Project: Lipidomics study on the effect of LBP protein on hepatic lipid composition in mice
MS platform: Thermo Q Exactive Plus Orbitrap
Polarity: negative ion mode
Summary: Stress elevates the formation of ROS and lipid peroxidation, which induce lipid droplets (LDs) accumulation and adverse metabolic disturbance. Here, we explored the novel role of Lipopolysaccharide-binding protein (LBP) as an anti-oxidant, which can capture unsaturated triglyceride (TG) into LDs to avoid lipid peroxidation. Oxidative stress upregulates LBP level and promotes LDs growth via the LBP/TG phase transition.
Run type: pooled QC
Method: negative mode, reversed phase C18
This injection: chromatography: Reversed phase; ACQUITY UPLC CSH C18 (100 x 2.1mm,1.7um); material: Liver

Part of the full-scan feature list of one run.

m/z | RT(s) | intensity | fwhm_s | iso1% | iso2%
1013.7800 | 900 | 1.2e5 | 6 | 55 | -
1039.7950 | 900 | 1.1e5 | 6 | 72 | 27
355.7380 | 900 | 9.6e4 | 8 | - | -
710.4715 | 902 | 3.2e5 | 10 | 74 | -
355.4872 | 902 | 1.1e5 | 8 | 43 | -
868.7404 | 902 | 9.9e4 | 6 | - | -
680.6565 | 904 | 6.1e5 | 7 | 59 | -
710.6670 | 904 | 4.1e5 | 6 | 44 | -
1449.1372 | 904 | 1.3e5 | 11 | - | -
1447.6884 | 904 | 9.5e4 | 11 | 93 | -
1485.9158 | 904 | 8.8e4 | 20 | 85 | -
491.3594 | 904 | 8.6e4 | 28 | 47 | -
362.7433 | 904 | 7.9e4 | 11 | - | -
361.9907 | 906 | 5.7e5 | 13 | 42 | -
362.2416 | 906 | 5.2e5 | 13 | - | -
1448.1775 | 906 | 2.8e5 | 13 | 87 | -
1447.7489 | 906 | 2.6e5 | 13 | 85 | -
301.2230 | 906 | 2.2e5 | 11 | - | -
362.0053 | 906 | 2.1e5 | 13 | 44 | -
362.2560 | 906 | 1.9e5 | 13 | 24 | -
1448.2398 | 906 | 1.3e5 | 10 | 174 | -
1185.8369 | 906 | 1.2e5 | 11 | 138 | -
818.7255 | 906 | 1.1e5 | 7 | - | -
1210.8472 | 907 | 1.2e5 | 5 | 165 | -
824.7352 | 909 | 1.8e5 | 8 | 51 | -
1448.1358 | 909 | 1.8e5 | 13 | - | -
230.0203 | 909 | 8.0e4 | 61 | - | -
223.0280 | 910 | 2.4e5 | 6 | - | -
301.2191 | 910 | 1.8e5 | 19 | - | -
844.7405 | 911 | 5.5e5 | 6 | 64 | 23
736.4868 | 911 | 3.3e5 | 7 | 79 | -
748.4869 | 911 | 9.8e4 | 7 | 103 | -
784.7044 | 911 | 8.1e4 | 4 | - | -
1497.9778 | 913 | 1.1e6 | 13 | 96 | -
1519.9653 | 914 | 1.2e5 | 11 | 72 | -
1409.9464 | 914 | 8.8e4 | 13 | 89 | 49
1435.9658 | 917 | 4.5e5 | 11 | 83 | 41
1523.9927 | 917 | 1.8e5 | 12 | 83 | 52
1537.9353 | 918 | 1.9e5 | 24 | 85 | -
1499.9912 | 920 | 5.7e5 | 29 | 62 | -
